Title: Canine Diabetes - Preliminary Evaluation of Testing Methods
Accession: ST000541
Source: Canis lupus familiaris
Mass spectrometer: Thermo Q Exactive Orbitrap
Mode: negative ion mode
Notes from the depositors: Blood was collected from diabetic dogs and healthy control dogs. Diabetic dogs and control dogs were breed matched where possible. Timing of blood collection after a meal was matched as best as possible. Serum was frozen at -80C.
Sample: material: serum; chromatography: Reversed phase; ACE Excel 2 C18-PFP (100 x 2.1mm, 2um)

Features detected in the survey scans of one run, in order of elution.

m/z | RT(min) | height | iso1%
172.0378 | 0.06 | 9.3e4 | -
80.9163 | 0.06 | 9.1e4 | -
214.0595 | 0.06 | 9.1e4 | -
203.0317 | 0.06 | 8.3e4 | -
96.0200 | 0.06 | 8.1e4 | -
126.9051 | 0.06 | 7.4e4 | -
183.0427 | 0.06 | 7.4e4 | -
198.0533 | 0.06 | 7.2e4 | -
214.0484 | 0.06 | 7.1e4 | -
110.0472 | 0.06 | 6.2e4 | -
133.0408 | 0.06 | 5.7e4 | -
226.0595 | 0.06 | 5.7e4 | -
216.0639 | 0.06 | 5.2e4 | -
200.0688 | 0.06 | 4.4e4 | -
95.0361 | 0.06 | 4.2e4 | -
145.0520 | 0.06 | 4.5e5 | -
120.0567 | 0.06 | 3.6e5 | -
110.0360 | 0.06 | 2.9e5 | -
157.0520 | 0.06 | 2.9e5 | -
84.9507 | 0.06 | 2.9e5 | -
132.0568 | 0.06 | 2.8e5 | -
174.8872 | 0.06 | 2.5e5 | -
123.9021 | 0.06 | 2.5e5 | -
163.0627 | 0.06 | 2.4e5 | -
165.0412 | 0.06 | 2.3e5 | -
149.9945 | 0.06 | 2.3e5 | -
124.0517 | 0.06 | 2.2e5 | -
148.0516 | 0.06 | 2.1e5 | -
854.5920 | 0.06 | 1.9e5 | -
171.0677 | 0.06 | 1.8e5 | -
802.5606 | 0.06 | 1.8e5 | -
129.9759 | 0.06 | 1.7e5 | -
125.9000 | 0.06 | 1.6e5 | -
159.0675 | 0.06 | 1.6e5 | -
179.0568 | 0.06 | 1.5e5 | -
123.0564 | 0.06 | 1.3e5 | -
82.0406 | 0.06 | 1.2e5 | -
175.0623 | 0.06 | 1.2e5 | -
126.9361 | 0.06 | 1.1e5 | -
186.0785 | 0.06 | 1.0e5 | -
179.0192 | 0.06 | 9.2e4 | -
134.0724 | 0.06 | 9.1e4 | -
198.0785 | 0.06 | 8.3e4 | -
184.0630 | 0.06 | 7.5e4 | -
181.9765 | 0.06 | 6.6e4 | -
162.9824 | 0.06 | 6.3e4 | -
162.0673 | 0.06 | 6.2e4 | -
202.0736 | 0.06 | 5.6e4 | -
277.0108 | 0.06 | 5.4e4 | -
146.9233 | 0.07 | 4.3e5 | -
101.9336 | 0.07 | 3.6e5 | -
394.8907 | 0.07 | 3.6e5 | -
134.8947 | 0.07 | 3.2e5 | -
145.9236 | 0.07 | 3.1e5 | -
109.9860 | 0.07 | 3.1e5 | -
118.9269 | 0.07 | 2.7e5 | -
99.9255 | 0.07 | 2.1e5 | -
163.8975 | 0.07 | 1.9e5 | -
328.9038 | 0.07 | 1.9e5 | -
194.9242 | 0.07 | 1.8e5 | -
260.9161 | 0.07 | 1.8e5 | -
252.9034 | 0.07 | 1.8e5 | -
396.8913 | 0.07 | 1.5e5 | -
216.8535 | 0.07 | 1.5e5 | -
320.8885 | 0.07 | 1.5e5 | -
148.9188 | 0.07 | 1.5e5 | -
342.8731 | 0.07 | 1.2e5 | -
472.8340 | 0.07 | 7.8e4 | -
262.9115 | 0.07 | 6.9e4 | -
332.9217 | 0.07 | 6.5e4 | -
145.9419 | 0.07 | 5.7e4 | -
104.9288 | 0.07 | 5.2e4 | -
132.8679 | 0.07 | 3.0e5 | -
310.9311 | 0.07 | 2.9e5 | -
134.8654 | 0.07 | 2.8e5 | -
178.9777 | 0.07 | 2.3e5 | -
128.9597 | 0.07 | 2.0e5 | -
102.9487 | 0.07 | 1.9e5 | -
378.9184 | 0.07 | 1.8e5 | -
308.8638 | 0.07 | 1.4e5 | -
240.9110 | 0.07 | 1.4e5 | -
143.9237 | 0.07 | 1.4e5 | -
121.0293 | 0.07 | 1.3e5 | -
139.8971 | 0.07 | 1.1e5 | -
136.8629 | 0.07 | 1.1e5 | -
150.9829 | 0.07 | 9.8e4 | -
264.9344 | 0.07 | 9.6e4 | -
137.0243 | 0.07 | 9.0e4 | -
446.9056 | 0.07 | 8.1e4 | -
102.9334 | 0.07 | 7.6e4 | -
177.8999 | 0.07 | 6.6e4 | -
257.9183 | 0.07 | 6.6e4 | -
300.9029 | 0.07 | 5.9e4 | -
388.8763 | 0.07 | 4.9e4 | -
323.9029 | 0.07 | 4.7e4 | -
145.9190 | 0.07 | 4.1e4 | -
143.9390 | 0.08 | 4.6e5 | -
125.0357 | 0.08 | 2.9e5 | -
107.0250 | 0.08 | 2.6e5 | -
152.9785 | 0.08 | 2.3e5 | -
92.0251 | 0.08 | 2.3e5 | -
111.0200 | 0.08 | 2.2e5 | -
164.9570 | 0.08 | 1.9e5 | -
231.9315 | 0.08 | 1.8e5 | -
140.0467 | 0.08 | 1.7e5 | -
198.9363 | 0.08 | 1.6e5 | -
152.0466 | 0.08 | 1.5e5 | -
123.0201 | 0.08 | 1.5e5 | -
164.0467 | 0.08 | 1.2e5 | -
95.0248 | 0.08 | 1.1e5 | -
127.0513 | 0.08 | 1.1e5 | -
113.9808 | 0.08 | 1.0e5 | -
137.0357 | 0.08 | 1.0e5 | -
255.9162 | 0.08 | 1.0e5 | -
97.0404 | 0.08 | 7.5e4 | -
186.9324 | 0.08 | 7.0e4 | -
207.9311 | 0.08 | 5.4e4 | -
133.9102 | 0.08 | 5.2e4 | -
91.0298 | 0.08 | 5.0e4 | -
130.0146 | 0.08 | 4.0e5 | -
84.0087 | 0.08 | 2.5e5 | -
114.0196 | 0.08 | 1.6e5 | -
124.0278 | 0.08 | 1.4e5 | -
99.0197 | 0.08 | 1.2e5 | -
155.9915 | 0.08 | 1.1e5 | -
98.0245 | 0.08 | 1.1e5 | -
157.0255 | 0.08 | 9.1e4 | -
102.0195 | 0.08 | 8.6e4 | -
139.0150 | 0.08 | 6.7e4 | -
103.0034 | 0.08 | 2.7e5 | -
199.9812 | 0.08 | 9.5e4 | -
171.9106 | 0.08 | 7.5e4 | -
216.9394 | 0.08 | 4.7e4 | -
254.8844 | 0.08 | 4.6e4 | -
185.9131 | 0.09 | 1.3e5 | -
344.8798 | 0.09 | 7.8e4 | -
229.9158 | 0.09 | 7.4e4 | -
227.9004 | 0.09 | 4.9e4 | -
178.8840 | 0.09 | 1.5e5 | -
161.0456 | 0.10 | 2.1e5 | 6
207.0509 | 0.10 | 1.8e5 | 9
101.0243 | 0.10 | 5.5e4 | -
89.0751 | 0.11 | 9.0e4 | -
82.9714 | 0.11 | 6.9e4 | -
88.8989 | 0.12 | 7.6e4 | -
115.9908 | 0.12 | 4.1e4 | -
154.8985 | 0.12 | 4.1e4 | -
160.8420 | 0.13 | 4.3e5 | -
162.8391 | 0.13 | 4.0e5 | -
164.8360 | 0.13 | 1.3e5 | -
180.8810 | 0.13 | 4.3e4 | -
197.8079 | 0.14 | 1.1e5 | -
195.8109 | 0.14 | 8.7e4 | -
92.0250 | 0.15 | 3.9e5 | 6
115.9989 | 0.15 | 5.9e4 | -
231.9553 | 0.15 | 5.5e4 | -
199.8050 | 0.15 | 5.2e4 | -
97.0039 | 0.15 | 5.0e4 | -
137.9808 | 0.15 | 3.7e4 | -
138.0309 | 0.17 | 1.2e5 | -
132.9699 | 0.17 | 4.1e4 | -
103.0146 | 0.21 | 1.4e5 | -
257.8191 | 0.22 | 6.5e4 | -
153.9468 | 0.22 | 4.9e4 | -
205.8396 | 0.22 | 3.8e4 | -
127.9991 | 0.22 | 3.7e4 | -
189.9992 | 0.23 | 3.9e4 | -
89.0095 | 0.25 | 1.6e5 | -
149.0090 | 0.25 | 4.7e4 | -
255.8220 | 0.28 | 5.5e4 | -
92.0067 | 0.29 | 1.3e5 | -
222.9471 | 0.29 | 7.7e4 | -
127.0150 | 0.33 | 5.9e4 | -
186.9648 | 0.36 | 1.5e5 | -
148.9546 | 0.36 | 8.6e4 | -
112.9990 | 0.37 | 2.2e5 | -
196.9205 | 0.38 | 7.2e4 | -
176.9359 | 0.38 | 6.9e4 | -
160.9179 | 0.40 | 6.0e4 | -
90.9920 | 0.45 | 3.9e5 | 4
89.0752 | 0.45 | 1.1e5 | -
88.9654 | 0.46 | 1.8e5 | -
178.9834 | 0.48 | 1.8e5 | -
150.9628 | 0.48 | 7.3e4 | -
87.0084 | 0.49 | 2.5e5 | -
100.9879 | 0.49 | 1.1e5 | -
115.0148 | 0.49 | 4.3e4 | -
134.9938 | 0.50 | 1.6e5 | -
75.0082 | 0.50 | 1.1e5 | -
93.0075 | 0.50 | 6.1e4 | -
132.9950 | 0.52 | 5.3e4 | -
96.9693 | 0.53 | 3.6e5 | -
133.0143 | 0.55 | 1.2e5 | -
88.8992 | 0.55 | 6.2e4 | -
278.9798 | 0.55 | 3.7e4 | -
232.9027 | 0.56 | 3.4e5 | -
188.9128 | 0.56 | 3.1e5 | -
322.8979 | 0.56 | 2.3e5 | -
204.9796 | 0.56 | 8.9e4 | -
92.9743 | 0.56 | 5.1e4 | -
231.8946 | 0.56 | 4.6e4 | -
202.9414 | 0.57 | 3.5e5 | -
298.9166 | 0.57 | 2.3e5 | -
89.0099 | 0.57 | 1.7e5 | -
232.9744 | 0.57 | 1.2e5 | -
118.9873 | 0.57 | 4.8e4 | -
164.9272 | 0.59 | 4.6e5 | -
290.9480 | 0.59 | 3.2e5 | 18
216.9299 | 0.59 | 3.1e5 | -
166.9243 | 0.59 | 1.4e5 | -
208.9169 | 0.59 | 1.1e5 | -
524.8638 | 0.59 | 9.9e4 | -
352.9306 | 0.59 | 6.3e4 | -
186.8782 | 0.59 | 5.5e4 | -
226.9275 | 0.59 | 5.4e4 | -
304.9143 | 0.60 | 4.8e5 | -
418.9031 | 0.60 | 4.1e5 | -
156.9629 | 0.60 | 3.3e5 | -
240.8969 | 0.60 | 3.1e5 | -
302.8983 | 0.60 | 2.3e5 | -
284.9175 | 0.60 | 2.2e5 | -
134.8654 | 0.60 | 1.9e5 | -
196.9070 | 0.60 | 1.8e5 | -
288.9363 | 0.60 | 1.8e5 | -
154.9330 | 0.60 | 1.7e5 | -
198.9227 | 0.60 | 1.7e5 | -
242.8935 | 0.60 | 1.6e5 | 21
434.8686 | 0.60 | 1.2e5 | -
178.9490 | 0.60 | 1.1e5 | -
198.9039 | 0.60 | 1.1e5 | -
346.8879 | 0.60 | 1.0e5 | -
160.9762 | 0.60 | 1.0e5 | -
152.9171 | 0.60 | 1.0e5 | -
136.9323 | 0.60 | 8.3e4 | -
156.9297 | 0.60 | 8.0e4 | -
148.9495 | 0.60 | 6.6e4 | -
256.9550 | 0.60 | 5.8e4 | -
390.8781 | 0.60 | 5.4e4 | -
202.9185 | 0.60 | 5.0e4 | -
158.9606 | 0.60 | 4.5e4 | -
202.9503 | 0.60 | 4.1e4 | -
546.8449 | 0.60 | 3.7e4 | -
226.9659 | 0.62 | 2.6e5 | -
286.9339 | 0.62 | 1.3e5 | -
340.9372 | 0.62 | 1.2e5 | -
123.9021 | 0.62 | 1.1e5 | -
172.9703 | 0.62 | 9.2e4 | -
266.9098 | 0.62 | 7.5e4 | -
138.9649 | 0.62 | 6.7e4 | -
125.8999 | 0.62 | 5.9e4 | -
238.9128 | 0.62 | 4.9e4 | -
204.9569 | 0.62 | 4.0e4 | -
84.9902 | 0.63 | 4.9e5 | -
334.9234 | 0.63 | 4.5e5 | 5
358.9220 | 0.63 | 4.5e5 | -
268.9526 | 0.63 | 4.1e5 | -
114.9361 | 0.63 | 3.5e5 | -
128.9805 | 0.63 | 2.3e5 | -
178.9574 | 0.63 | 1.5e5 | -
294.9533 | 0.63 | 1.3e5 | -
184.9702 | 0.63 | 8.6e4 | -
380.9286 | 0.63 | 8.3e4 | -
155.9914 | 0.63 | 8.0e4 | -
211.9811 | 0.63 | 6.4e4 | -
356.9057 | 0.63 | 5.9e4 | -
128.9597 | 0.65 | 2.3e5 | -
206.9726 | 0.68 | 4.7e5 | -
592.6752 | 0.68 | 3.9e5 | -
150.9829 | 0.68 | 2.9e5 | -
176.9622 | 0.68 | 1.6e5 | -
302.8350 | 0.69 | 4.8e5 | -
412.7183 | 0.69 | 3.4e5 | -
580.5598 | 0.69 | 2.6e5 | -
814.3931 | 0.69 | 2.2e5 | -
578.5624 | 0.70 | 4.8e5 | -
164.9095 | 0.70 | 4.6e5 | -
224.8189 | 0.70 | 4.5e5 | -
576.5656 | 0.70 | 4.4e5 | -
234.8481 | 0.70 | 3.8e5 | -
574.5680 | 0.70 | 3.3e5 | -
244.8767 | 0.70 | 2.1e5 | -
398.6960 | 0.70 | 1.3e5 | -
156.8777 | 0.71 | 4.6e5 | -
798.4151 | 0.71 | 4.1e5 | -
620.5469 | 0.71 | 4.0e5 | -
676.5095 | 0.71 | 3.9e5 | -
228.8132 | 0.71 | 3.6e5 | -
518.6072 | 0.71 | 3.5e5 | -
556.5971 | 0.71 | 3.2e5 | -
674.5120 | 0.71 | 1.5e5 | -
166.8603 | 0.72 | 4.4e5 | -
211.0019 | 0.72 | 4.3e5 | -
141.0194 | 0.72 | 2.9e5 | -
124.9244 | 0.72 | 2.0e5 | -
92.0835 | 0.72 | 1.8e5 | -
157.0141 | 0.73 | 4.6e5 | -
100.0163 | 0.73 | 4.5e5 | -
283.0009 | 0.73 | 4.3e5 | -
146.0590 | 0.73 | 4.1e5 | -
216.9407 | 0.73 | 4.0e5 | -
130.9985 | 0.73 | 3.2e5 | -
79.9567 | 0.73 | 3.1e5 | -
132.0302 | 0.73 | 2.6e5 | -
127.0036 | 0.73 | 2.2e5 | -
219.0443 | 0.73 | 1.9e5 | -
146.9936 | 0.73 | 1.2e5 | -
167.9973 | 0.74 | 4.7e5 | -
147.0299 | 0.74 | 4.4e5 | -
267.0357 | 0.74 | 4.4e5 | -
183.0068 | 0.74 | 4.1e5 | -
99.0084 | 0.74 | 4.0e5 | -
182.9501 | 0.74 | 3.8e5 | -
128.0353 | 0.74 | 3.2e5 | -
160.0381 | 0.74 | 3.0e5 | -
205.0352 | 0.74 | 2.7e5 | -
381.0843 | 0.74 | 2.1e5 | -
196.0143 | 0.74 | 2.1e5 | -
187.0375 | 0.75 | 4.6e5 | -
205.0522 | 0.75 | 4.1e5 | -
251.0409 | 0.75 | 2.5e5 | -
166.0278 | 0.75 | 1.8e5 | -
204.9795 | 0.76 | 4.7e5 | -
250.0935 | 0.76 | 3.9e5 | -
242.0790 | 0.76 | 3.8e5 | -
294.0695 | 0.76 | 3.6e5 | -
156.8953 | 0.76 | 3.0e5 | -
114.9842 | 0.76 | 2.7e5 | -
178.8153 | 0.76 | 2.7e5 | -
352.0949 | 0.76 | 2.6e5 | -
94.9804 | 0.76 | 2.2e5 | -
126.9223 | 0.76 | 2.0e5 | -
176.8174 | 0.76 | 1.3e5 | -
168.9811 | 0.76 | 1.2e5 | -
221.9973 | 0.77 | 4.5e5 | -
185.0220 | 0.77 | 4.0e5 | -
166.0345 | 0.77 | 3.7e5 | -
204.0042 | 0.77 | 3.6e5 | -
254.0143 | 0.77 | 3.5e5 | -
256.0595 | 0.77 | 3.2e5 | -
252.0659 | 0.77 | 3.0e5 | -
223.9943 | 0.77 | 1.7e5 | -
144.8695 | 0.77 | 1.2e5 | -
335.0235 | 0.77 | 1.2e5 | -
167.0128 | 0.77 | 1.1e5 | -
313.0415 | 0.77 | 1.0e5 | -
171.0412 | 0.77 | 1.0e5 | -
286.0661 | 0.79 | 4.6e5 | -
71.0131 | 0.79 | 4.2e5 | -
164.8360 | 0.79 | 3.9e5 | -
256.0128 | 0.79 | 3.9e5 | -
201.8021 | 0.79 | 3.9e5 | -
172.0730 | 0.79 | 2.8e5 | -
218.0780 | 0.79 | 2.7e5 | -
175.0851 | 0.79 | 2.5e5 | -
377.0856 | 0.79 | 2.3e5 | -
343.0904 | 0.79 | 2.3e5 | -
280.1035 | 0.79 | 1.9e5 | -
166.0178 | 0.79 | 1.9e5 | -
293.0490 | 0.79 | 1.8e5 | -
245.0428 | 0.79 | 1.8e5 | -
365.0729 | 0.79 | 1.5e5 | -
140.9862 | 0.79 | 1.3e5 | -
187.0189 | 0.79 | 1.1e5 | -
184.9468 | 0.79 | 8.5e4 | -
189.0518 | 0.79 | 6.4e4 | -
118.0227 | 0.79 | 5.9e4 | -
266.9810 | 0.80 | 4.5e5 | -
196.0285 | 0.80 | 1.9e5 | -
258.9237 | 0.80 | 1.5e5 | -
397.1097 | 0.80 | 1.2e5 | -
118.9517 | 0.80 | 1.1e5 | -
76.9584 | 0.80 | 7.5e4 | -
308.0988 | 0.81 | 3.1e5 | -
140.0100 | 0.81 | 2.9e5 | -
102.0558 | 0.81 | 2.7e5 | -
156.0294 | 0.81 | 2.0e5 | -
155.0215 | 0.81 | 1.7e5 | -
74.9613 | 0.81 | 1.7e5 | -
112.0153 | 0.81 | 1.7e5 | -
119.9471 | 0.81 | 1.6e5 | -
250.9719 | 0.81 | 1.5e5 | -
111.0198 | 0.81 | 1.2e5 | -
154.9658 | 0.81 | 8.4e4 | -
121.9440 | 0.81 | 7.7e4 | -
243.0175 | 0.81 | 6.4e4 | -
300.0386 | 0.82 | 2.2e5 | -
296.0619 | 0.82 | 1.6e5 | -
192.0227 | 0.82 | 1.3e5 | -
216.9921 | 0.82 | 1.2e5 | -
214.0386 | 0.82 | 9.7e4 | -
299.0981 | 0.82 | 6.8e4 | -
148.0251 | 0.82 | 6.0e4 | -
86.0244 | 0.82 | 5.7e4 | -
170.8710 | 0.82 | 5.6e4 | -
188.0565 | 0.82 | 5.5e4 | -
336.1410 | 0.82 | 5.3e4 | -
116.0352 | 0.82 | 4.9e4 | -
191.0562 | 0.83 | 4.4e5 | -
176.0427 | 0.83 | 4.1e5 | -
82.9537 | 0.83 | 3.8e5 | -
